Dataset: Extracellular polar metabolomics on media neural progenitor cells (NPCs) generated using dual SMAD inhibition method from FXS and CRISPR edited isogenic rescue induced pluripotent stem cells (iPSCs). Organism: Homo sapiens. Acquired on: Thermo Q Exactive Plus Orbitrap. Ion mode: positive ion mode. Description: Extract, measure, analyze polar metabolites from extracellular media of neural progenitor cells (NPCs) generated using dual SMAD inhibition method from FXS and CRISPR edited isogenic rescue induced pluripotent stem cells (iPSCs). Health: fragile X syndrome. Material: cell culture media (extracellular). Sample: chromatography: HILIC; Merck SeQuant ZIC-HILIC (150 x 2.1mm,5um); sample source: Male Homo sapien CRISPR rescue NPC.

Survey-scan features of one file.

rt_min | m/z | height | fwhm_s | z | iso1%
4.74 | 179.064 | 1.5e5 | 53 | - | -
4.74 | 267.077 | 1.2e5 | 19 | - | -
4.74 | 119.086 | 8.6e4 | 41 | - | -
4.74 | 119.118 | 8.1e4 | 17 | - | -
4.74 | 73.085 | 6.8e4 | 24 | - | -
4.74 | 355.368 | 6.7e4 | 10 | - | -
4.76 | 133.097 | 1.8e5 | 93 | - | -
4.76 | 236.035 | 1.8e5 | 24 | - | -
4.76 | 152.082 | 1.7e5 | 90 | - | -
4.76 | 170.129 | 1.6e5 | 96 | - | -
4.76 | 298.114 | 1.5e5 | 24 | - | -
4.76 | 180.113 | 1.2e5 | 84 | - | -
4.76 | 175.119 | 1.1e5 | 36 | - | -
4.76 | 176.118 | 9.1e4 | 54 | - | -
4.76 | 263.081 | 8.4e4 | 17 | - | -
4.76 | 134.071 | 8.4e4 | 60 | - | -
4.76 | 405.199 | 8.0e4 | 13 | - | -
4.76 | 407.167 | 6.8e4 | 11 | - | -
4.78 | 86.060 | 5.3e5 | 44 | - | -
4.78 | 144.138 | 2.7e5 | 11 | - | -
4.78 | 120.073 | 1.7e5 | 14 | - | -
4.78 | 236.072 | 1.3e5 | 20 | - | -
4.78 | 120.065 | 1.1e5 | 24 | - | -
4.78 | 184.108 | 1.1e5 | 154 | - | -
4.78 | 546.487 | 1.1e5 | 43 | - | -
4.78 | 128.090 | 9.6e4 | 61 | - | -
4.78 | 215.139 | 7.8e4 | 34 | - | -
4.81 | 214.064 | 3.8e5 | 20 | - | -
4.81 | 166.108 | 1.4e5 | 14 | - | -
4.81 | 195.088 | 1.3e5 | 19 | - | -
4.81 | 193.154 | 1.2e5 | 51 | - | -
4.81 | 345.086 | 1.1e5 | 7 | - | -
4.81 | 142.086 | 1.1e5 | 130 | - | -
4.81 | 209.149 | 6.1e4 | 11 | - | -
4.81 | 146.129 | 5.5e4 | 13 | - | -
4.83 | 172.116 | 4.1e5 | 92 | - | -
4.83 | 280.121 | 1.5e5 | 13 | - | -
4.83 | 136.076 | 1.3e5 | 27 | - | -
4.83 | 215.102 | 1.2e5 | 19 | - | -
4.83 | 158.040 | 9.7e4 | 43 | - | -
4.83 | 227.139 | 7.0e4 | 7 | - | -
4.85 | 96.081 | 3.8e5 | 79 | - | -
4.85 | 167.083 | 3.4e5 | 9 | - | -
4.85 | 268.132 | 3.2e5 | 10 | - | -
4.85 | 518.213 | 2.7e5 | 9 | 1 | 48
4.85 | 274.107 | 2.5e5 | 16 | - | -
4.85 | 328.138 | 2.3e5 | 30 | - | -
4.85 | 102.047 | 2.1e5 | 13 | - | -
4.85 | 188.068 | 2.1e5 | 9 | - | -
4.85 | 121.065 | 2.0e5 | 14 | - | -
4.85 | 310.128 | 1.7e5 | 23 | - | -
4.85 | 316.189 | 1.7e5 | 41 | - | -
4.85 | 148.075 | 1.5e5 | 13 | - | -
4.85 | 141.051 | 1.3e5 | 69 | - | -
4.85 | 213.094 | 1.2e5 | 17 | - | -
4.85 | 114.128 | 1.1e5 | 17 | - | -
4.85 | 82.066 | 9.8e4 | 36 | - | -
4.85 | 275.110 | 9.7e4 | 16 | - | -
4.85 | 203.139 | 9.1e4 | 20 | - | -
4.85 | 268.186 | 8.8e4 | 23 | - | -
4.85 | 548.296 | 8.1e4 | 6 | - | -
4.85 | 445.164 | 7.9e4 | 13 | - | -
4.85 | 227.102 | 7.8e4 | 76 | - | -
4.85 | 206.067 | 7.1e4 | 13 | - | -
4.88 | 121.078 | 3.9e5 | 13 | - | -
4.88 | 207.113 | 3.3e5 | 13 | - | -
4.88 | 117.102 | 3.2e5 | 39 | - | -
4.88 | 244.063 | 2.8e5 | 19 | - | -
4.88 | 252.048 | 2.2e5 | 23 | - | -
4.88 | 192.102 | 2.0e5 | 16 | - | -
4.88 | 204.087 | 1.7e5 | 102 | - | -
4.88 | 270.108 | 1.7e5 | 26 | - | -
4.88 | 212.106 | 1.6e5 | 27 | - | -
4.88 | 93.070 | 1.3e5 | 16 | - | -
4.88 | 77.039 | 1.3e5 | 10 | - | -
4.88 | 182.048 | 1.2e5 | 21 | - | -
4.88 | 394.160 | 1.1e5 | 10 | - | -
4.88 | 171.109 | 9.5e4 | 11 | - | -
4.88 | 257.113 | 8.7e4 | 53 | - | -
4.90 | 105.070 | 3.8e5 | 17 | - | -
4.90 | 119.073 | 1.8e5 | 13 | - | -
4.90 | 369.111 | 1.7e5 | 11 | - | -
4.90 | 261.121 | 1.5e5 | 16 | - | -
4.90 | 197.092 | 1.2e5 | 121 | - | -
4.90 | 228.101 | 1.1e5 | 19 | - | -
4.90 | 126.091 | 1.0e5 | 43 | - | -
4.90 | 182.092 | 9.1e4 | 133 | - | -
4.90 | 177.095 | 7.0e4 | 27 | - | -
4.93 | 229.154 | 2.4e5 | 20 | - | -
4.93 | 230.117 | 2.1e5 | 20 | - | -
4.93 | 149.128 | 1.4e5 | 49 | - | -
4.93 | 200.058 | 7.8e4 | 16 | - | -
4.93 | 181.141 | 6.9e4 | 33 | - | -
4.93 | 154.050 | 5.6e4 | 21 | - | -
4.95 | 109.076 | 2.8e5 | 160 | - | -
4.95 | 178.086 | 1.8e5 | 33 | - | -
4.95 | 183.076 | 9.2e4 | 14 | - | -
4.95 | 132.081 | 8.5e4 | 7 | - | -
4.95 | 154.053 | 8.1e4 | 21 | - | -
4.95 | 421.137 | 7.9e4 | 13 | - | -
4.95 | 146.137 | 6.7e4 | 11 | - | -
4.95 | 71.061 | 6.1e4 | 23 | - | -
4.95 | 198.112 | 6.1e4 | 7 | - | -
4.97 | 276.144 | 5.0e5 | 29 | - | -
4.97 | 158.081 | 3.2e5 | 150 | - | -
4.97 | 122.096 | 1.8e5 | 23 | - | -
4.97 | 316.136 | 1.6e5 | 16 | - | -
4.97 | 72.045 | 1.1e5 | 49 | - | -
4.97 | 171.076 | 1.1e5 | 27 | - | -
4.97 | 397.110 | 9.4e4 | 14 | - | -
4.97 | 310.114 | 8.6e4 | 23 | - | -
4.97 | 134.118 | 6.8e4 | 20 | - | -
4.97 | 142.134 | 6.4e4 | 26 | - | -
5.00 | 114.055 | 2.3e5 | 160 | - | -
5.00 | 255.155 | 1.5e5 | 39 | - | -
5.00 | 227.175 | 1.2e5 | 16 | - | -
5.00 | 156.077 | 1.1e5 | 106 | - | -
5.00 | 161.096 | 8.4e4 | 21 | - | -
5.00 | 187.144 | 8.4e4 | 29 | - | -
5.00 | 405.199 | 7.7e4 | 19 | - | -
5.02 | 162.112 | 3.6e5 | 33 | - | -
5.02 | 187.108 | 2.9e5 | 99 | - | -
5.02 | 110.060 | 2.9e5 | 176 | - | -
5.02 | 185.092 | 1.9e5 | 167 | - | -
5.02 | 225.131 | 1.9e5 | 54 | - | -
5.02 | 198.123 | 1.2e5 | 70 | - | -
5.02 | 190.097 | 1.1e5 | 96 | - | -
5.02 | 265.121 | 1.0e5 | 9 | - | -
5.02 | 332.331 | 8.9e4 | 23 | - | -
5.02 | 82.014 | 8.0e4 | 14 | - | -
5.02 | 186.112 | 6.7e4 | 23 | - | -
5.05 | 159.028 | 3.1e5 | 16 | - | -
5.05 | 122.071 | 2.1e5 | 129 | - | -
5.05 | 178.133 | 1.5e5 | 67 | - | -
5.05 | 184.181 | 1.4e5 | 66 | - | -
5.05 | 163.086 | 1.3e5 | 117 | - | -
5.05 | 148.116 | 9.0e4 | 27 | - | -
5.05 | 164.082 | 8.8e4 | 20 | - | -
5.05 | 128.082 | 8.8e4 | 17 | - | -
5.05 | 220.040 | 8.0e4 | 29 | - | -
5.05 | 112.095 | 7.0e4 | 23 | - | -
5.07 | 128.118 | 1.9e5 | 44 | - | -
5.07 | 179.081 | 1.2e5 | 96 | - | -
5.07 | 233.078 | 1.1e5 | 27 | - | -
5.07 | 250.079 | 9.4e4 | 13 | - | -
5.09 | 253.121 | 5.3e5 | 19 | 1 | 12
5.09 | 379.136 | 6.7e4 | 7 | - | -
5.09 | 115.050 | 6.6e4 | 10 | - | -
5.09 | 130.097 | 5.6e4 | 11 | - | -
5.12 | 139.018 | 2.7e5 | 103 | - | -
5.12 | 142.097 | 1.9e5 | 53 | - | -
5.12 | 564.358 | 7.9e4 | 7 | - | -
5.12 | 103.123 | 6.2e4 | 16 | - | -
5.14 | 169.097 | 3.3e5 | 159 | - | -
5.14 | 181.097 | 2.5e5 | 149 | - | -
5.14 | 164.067 | 2.4e5 | 94 | - | -
5.14 | 132.065 | 1.5e5 | 80 | - | -
5.14 | 128.953 | 1.1e5 | 7 | - | -
5.14 | 94.045 | 6.4e4 | 9 | - | -
5.14 | 217.104 | 6.1e4 | 10 | - | -
5.16 | 117.139 | 2.7e5 | 13 | - | -
5.16 | 114.103 | 2.4e5 | 47 | - | -
5.16 | 150.077 | 2.4e5 | 43 | - | -
5.16 | 183.113 | 1.9e5 | 41 | - | -
5.16 | 172.097 | 1.1e5 | 26 | - | -
5.16 | 143.039 | 9.9e4 | 116 | - | -
5.16 | 355.368 | 8.5e4 | 21 | - | -
5.16 | 89.071 | 7.6e4 | 20 | - | -
5.16 | 169.133 | 7.3e4 | 17 | - | -
5.16 | 240.143 | 6.1e4 | 9 | - | -
5.16 | 134.071 | 5.7e4 | 7 | - | -
5.19 | 253.085 | 5.2e5 | 17 | - | -
5.19 | 139.086 | 3.0e5 | 163 | - | -
5.19 | 165.102 | 2.1e5 | 107 | - | -
5.19 | 195.106 | 1.6e5 | 63 | - | -
5.19 | 118.082 | 1.6e5 | 27 | - | -
5.19 | 168.113 | 1.5e5 | 104 | - | -
5.19 | 119.118 | 1.1e5 | 29 | - | -
5.19 | 119.086 | 7.3e4 | 11 | - | -
5.19 | 177.113 | 6.4e4 | 13 | - | -
5.21 | 89.108 | 2.2e5 | 50 | - | -
5.21 | 146.165 | 2.2e5 | 47 | - | -
5.21 | 176.066 | 2.0e5 | 10 | - | -
5.21 | 211.107 | 1.7e5 | 31 | - | -
5.21 | 182.129 | 1.4e5 | 77 | - | -
5.21 | 275.067 | 1.2e5 | 11 | - | -
5.21 | 203.102 | 8.0e4 | 19 | - | -
5.24 | 120.102 | 3.4e5 | 13 | - | -
5.24 | 155.081 | 2.5e5 | 104 | - | -
5.24 | 144.113 | 2.2e5 | 44 | - | -
5.24 | 339.373 | 1.5e5 | 27 | - | -
5.24 | 159.076 | 1.4e5 | 74 | - | -
5.24 | 194.129 | 1.2e5 | 71 | - | -
5.24 | 174.112 | 7.8e4 | 11 | - | -
5.24 | 112.112 | 7.3e4 | 19 | - | -
5.24 | 277.028 | 6.6e4 | 11 | - | -
5.26 | 126.066 | 1.9e5 | 34 | - | -
5.26 | 209.092 | 1.8e5 | 16 | - | -
5.26 | 428.275 | 1.4e5 | 43 | - | -
5.26 | 284.196 | 1.3e5 | 46 | - | -
5.26 | 333.168 | 1.2e5 | 11 | - | -
5.26 | 212.084 | 1.1e5 | 30 | - | -
5.26 | 239.248 | 1.1e5 | 19 | - | -
5.28 | 132.108 | 4.5e5 | 7 | - | -
5.28 | 154.134 | 3.6e5 | 50 | - | -
5.28 | 85.076 | 3.0e5 | 164 | - | -
5.28 | 283.122 | 2.7e5 | 100 | - | -
5.28 | 210.079 | 2.1e5 | 10 | - | -
5.28 | 449.311 | 1.9e5 | 17 | - | -
5.28 | 132.088 | 1.8e5 | 7 | - | -
5.28 | 132.095 | 1.8e5 | 10 | - | -
5.28 | 156.113 | 1.6e5 | 30 | - | -
5.28 | 132.150 | 1.4e5 | 24 | - | -
5.28 | 326.192 | 1.4e5 | 10 | - | -
5.28 | 132.111 | 1.3e5 | 10 | - | -
5.28 | 150.102 | 1.3e5 | 94 | - | -
5.28 | 280.121 | 1.2e5 | 11 | - | -
5.28 | 225.123 | 8.5e4 | 21 | - | -
5.28 | 368.424 | 8.0e4 | 26 | - | -
5.28 | 208.108 | 7.7e4 | 17 | - | -
5.28 | 179.092 | 7.7e4 | 9 | - | -
5.28 | 314.180 | 7.6e4 | 9 | - | -
5.31 | 130.123 | 4.0e5 | 106 | - | -
5.31 | 158.129 | 2.9e5 | 47 | - | -
5.31 | 221.092 | 2.9e5 | 9 | - | -
5.31 | 190.107 | 2.8e5 | 100 | - | -
5.31 | 102.092 | 2.6e5 | 96 | - | -
5.31 | 255.046 | 2.6e5 | 19 | - | -
5.31 | 195.113 | 2.4e5 | 66 | - | -
5.31 | 208.144 | 2.2e5 | 102 | - | -
5.31 | 236.124 | 1.5e5 | 13 | - | -
5.31 | 370.233 | 1.3e5 | 7 | - | -
5.31 | 214.143 | 1.0e5 | 21 | - | -
5.31 | 514.312 | 9.6e4 | 7 | - | -
5.31 | 108.081 | 9.2e4 | 27 | - | -
5.31 | 186.076 | 9.0e4 | 31 | - | -
5.31 | 400.244 | 8.2e4 | 17 | - | -
5.31 | 206.129 | 8.1e4 | 26 | - | -
5.31 | 147.055 | 6.5e4 | 21 | - | -
5.31 | 142.123 | 5.8e4 | 17 | - | -
5.33 | 250.093 | 4.4e5 | 96 | - | -
5.33 | 213.123 | 3.5e5 | 36 | - | -
5.33 | 222.116 | 3.1e5 | 13 | - | -
5.33 | 133.099 | 2.7e5 | 10 | - | -
5.33 | 263.083 | 2.5e5 | 10 | - | -
5.33 | 129.139 | 2.4e5 | 29 | - | -
5.33 | 472.175 | 2.3e5 | 6 | - | -
5.33 | 200.164 | 2.1e5 | 10 | - | -
5.33 | 167.154 | 1.7e5 | 27 | - | -
5.33 | 199.107 | 1.7e5 | 136 | - | -
5.33 | 158.117 | 1.3e5 | 64 | - | -
5.33 | 87.094 | 1.3e5 | 10 | - | -
5.33 | 167.118 | 1.1e5 | 92 | - | -
5.33 | 208.133 | 8.0e4 | 64 | - | -
5.35 | 173.128 | 4.3e5 | 14 | - | -
5.35 | 186.123 | 3.9e5 | 184 | - | -
5.35 | 152.118 | 2.8e5 | 69 | - | -
5.35 | 210.124 | 2.2e5 | 16 | - | -
5.35 | 251.054 | 2.0e5 | 7 | - | -
5.35 | 98.097 | 1.7e5 | 57 | - | -
5.35 | 133.076 | 1.2e5 | 139 | - | -
5.35 | 492.270 | 1.1e5 | 7 | - | -
5.35 | 175.108 | 1.1e5 | 11 | - | -
5.35 | 230.149 | 1.0e5 | 33 | - | -
5.35 | 196.108 | 8.7e4 | 30 | - | -
5.38 | 132.097 | 4.9e5 | 10 | - | -
5.38 | 203.175 | 3.2e5 | 31 | - | -
5.38 | 196.133 | 2.5e5 | 11 | - | -
5.38 | 162.102 | 1.9e5 | 11 | - | -
5.38 | 396.227 | 1.7e5 | 6 | - | -
5.38 | 210.196 | 1.6e5 | 53 | - | -
5.38 | 382.211 | 1.4e5 | 7 | - | -
5.38 | 119.084 | 1.0e5 | 84 | - | -
5.38 | 215.094 | 8.8e4 | 9 | - | -
5.38 | 164.070 | 7.8e4 | 19 | - | -
5.40 | 488.188 | 4.0e5 | 7 | - | -
5.43 | 235.074 | 4.1e5 | 10 | - | -
5.43 | 315.017 | 3.4e5 | 6 | - | -
5.43 | 501.182 | 3.0e5 | 6 | - | -
5.45 | 451.196 | 3.6e5 | 8 | - | -
5.45 | 533.124 | 3.2e5 | 10 | - | -
5.45 | 143.118 | 3.0e5 | 7 | - | -
5.47 | 76.076 | 3.5e5 | 8 | - | -
5.50 | 976.383 | 4.4e5 | 8 | - | -
5.50 | 286.159 | 3.8e5 | 7 | - | -
5.59 | 105.932 | 3.7e5 | 10 | - | -
5.61 | 81.975 | 3.7e5 | 17 | - | -
5.64 | 476.869 | 4.9e5 | 13 | - | -
5.64 | 132.121 | 3.6e5 | 62 | - | -
5.66 | 79.589 | 4.0e5 | 13 | - | -
5.66 | 70.065 | 4.0e5 | 18 | - | -
5.71 | 130.050 | 4.5e5 | 17 | - | -
5.75 | 368.257 | 5.2e5 | 13 | - | -
5.78 | 143.118 | 2.9e5 | 6 | - | -
5.82 | 501.182 | 4.3e5 | 20 | - | -
5.82 | 678.290 | 2.6e5 | 6 | - | -
5.82 | 87.027 | 2.5e5 | 8 | - | -
5.82 | 137.046 | 1.8e5 | 54 | - | -
5.85 | 146.060 | 3.9e5 | 17 | - | -
5.85 | 734.777 | 2.7e5 | 8 | - | -
5.85 | 726.788 | 2.6e5 | 7 | - | -
5.85 | 132.081 | 1.6e5 | 11 | - | -
5.87 | 102.055 | 4.6e5 | 14 | - | -
5.87 | 164.092 | 3.7e5 | 18 | - | -
5.87 | 754.258 | 3.4e5 | 10 | - | -
5.90 | 280.138 | 3.8e5 | 16 | - | -
5.90 | 342.169 | 3.7e5 | 14 | - | -
5.90 | 157.133 | 3.5e5 | 107 | - | -
5.90 | 607.739 | 3.1e5 | 6 | 2 | 89
5.90 | 159.091 | 3.1e5 | 7 | - | -
5.90 | 167.093 | 1.6e5 | 60 | - | -
5.92 | 180.999 | 5.1e5 | 11 | - | -
5.92 | 726.287 | 3.4e5 | 6 | - | -
5.92 | 108.978 | 3.4e5 | 13 | - | -
5.92 | 235.074 | 3.3e5 | 14 | - | -
5.92 | 81.920 | 1.8e5 | 9 | - | -
5.92 | 615.226 | 1.6e5 | 6 | - | -
5.92 | 506.202 | 1.5e5 | 18 | - | -
5.94 | 533.124 | 3.6e5 | 16 | 1 | 48
5.94 | 239.143 | 3.4e5 | 10 | - | -
5.94 | 369.216 | 2.9e5 | 19 | - | -
5.94 | 206.024 | 2.8e5 | 68 | - | -
5.94 | 488.189 | 2.8e5 | 11 | - | -
5.94 | 120.081 | 1.9e5 | 31 | - | -
5.94 | 84.045 | 1.9e5 | 16 | - | -
5.94 | 73.029 | 7.5e4 | 7 | - | -
5.97 | 87.092 | 5.1e5 | 9 | - | -
5.97 | 382.211 | 4.4e5 | 11 | - | -
5.97 | 710.274 | 3.0e5 | 11 | - | -
5.97 | 396.227 | 2.7e5 | 16 | - | -
5.97 | 262.128 | 2.7e5 | 18 | - | -
5.97 | 299.174 | 1.8e5 | 11 | - | -
5.99 | 315.017 | 3.3e5 | 29 | - | -
5.99 | 263.083 | 3.0e5 | 27 | - | -
5.99 | 759.265 | 2.3e5 | 10 | - | -
5.99 | 134.027 | 1.4e5 | 13 | - | -
5.99 | 553.116 | 1.3e5 | 7 | - | -
5.99 | 280.062 | 1.1e5 | 9 | - | -
5.99 | 497.235 | 1.0e5 | 11 | - | -
5.99 | 215.103 | 1.0e5 | 36 | - | -
6.01 | 212.041 | 1.7e5 | 13 | - | -
6.01 | 222.116 | 1.4e5 | 7 | - | -
6.01 | 328.209 | 1.2e5 | 16 | - | -
6.01 | 132.065 | 1.2e5 | 51 | - | -
6.01 | 279.159 | 1.1e5 | 37 | - | -
6.01 | 206.129 | 9.3e4 | 51 | - | -
6.01 | 196.107 | 7.7e4 | 11 | - | -
6.01 | 119.060 | 6.7e4 | 39 | - | -
6.04 | 146.980 | 5.2e5 | 51 | - | -
6.04 | 91.055 | 1.7e5 | 18 | - | -
6.04 | 521.170 | 1.6e5 | 13 | - | -
6.04 | 121.040 | 1.5e5 | 14 | - | -
6.04 | 374.160 | 1.5e5 | 23 | - | -
6.04 | 333.168 | 8.8e4 | 13 | - | -
6.04 | 178.086 | 6.8e4 | 14 | - | -
6.06 | 138.055 | 4.2e5 | 17 | - | -
6.06 | 247.166 | 4.1e5 | 107 | - | -
6.06 | 299.043 | 2.5e5 | 27 | - | -
6.06 | 169.076 | 1.7e5 | 26 | - | -
6.06 | 197.092 | 8.4e4 | 36 | - | -
6.06 | 219.079 | 6.9e4 | 11 | - | -
6.08 | 283.069 | 3.2e5 | 23 | - | -
6.08 | 472.176 | 2.7e5 | 17 | - | -
6.08 | 183.092 | 1.4e5 | 34 | - | -
6.08 | 136.087 | 1.3e5 | 94 | - | -
6.08 | 472.161 | 1.2e5 | 17 | - | -
6.08 | 270.217 | 5.5e4 | 16 | - | -
6.11 | 173.128 | 2.3e5 | 56 | - | -
6.11 | 148.116 | 1.9e5 | 76 | - | -
6.11 | 244.092 | 1.7e5 | 11 | - | -
6.11 | 118.082 | 1.6e5 | 17 | - | -
6.11 | 160.133 | 1.2e5 | 14 | - | -
6.11 | 318.079 | 1.1e5 | 20 | - | -
6.11 | 184.072 | 9.9e4 | 10 | - | -
6.11 | 108.068 | 9.8e4 | 39 | - | -
6.11 | 541.261 | 7.0e4 | 17 | - | -
6.11 | 182.084 | 6.9e4 | 9 | - | -
6.11 | 128.107 | 6.5e4 | 7 | - | -
6.11 | 228.134 | 6.0e4 | 7 | - | -
6.11 | 186.160 | 5.8e4 | 11 | - | -
6.11 | 252.191 | 5.7e4 | 24 | - | -
6.16 | 186.124 | 4.2e5 | 106 | - | -
6.16 | 128.126 | 1.0e5 | 23 | - | -
6.18 | 141.066 | 2.3e5 | 74 | - | -
6.18 | 129.139 | 2.2e5 | 27 | - | -
6.18 | 193.118 | 1.3e5 | 16 | - | -
6.18 | 175.108 | 8.3e4 | 30 | - | -
6.18 | 310.114 | 8.2e4 | 30 | - | -
6.18 | 147.055 | 5.9e4 | 7 | - | -
6.20 | 123.092 | 2.1e5 | 66 | - | -
6.20 | 236.149 | 2.0e5 | 17 | - | -
6.20 | 145.985 | 7.1e4 | 23 | - | -
6.20 | 210.133 | 6.4e4 | 13 | - | -
6.23 | 128.954 | 9.8e4 | 19 | - | -
6.23 | 209.092 | 9.6e4 | 73 | - | -
6.23 | 160.181 | 5.6e4 | 9 | - | -
6.25 | 166.107 | 3.4e5 | 13 | - | -
6.25 | 187.144 | 9.1e4 | 19 | - | -
6.25 | 168.076 | 7.8e4 | 23 | - | -
6.25 | 119.086 | 7.4e4 | 37 | - | -
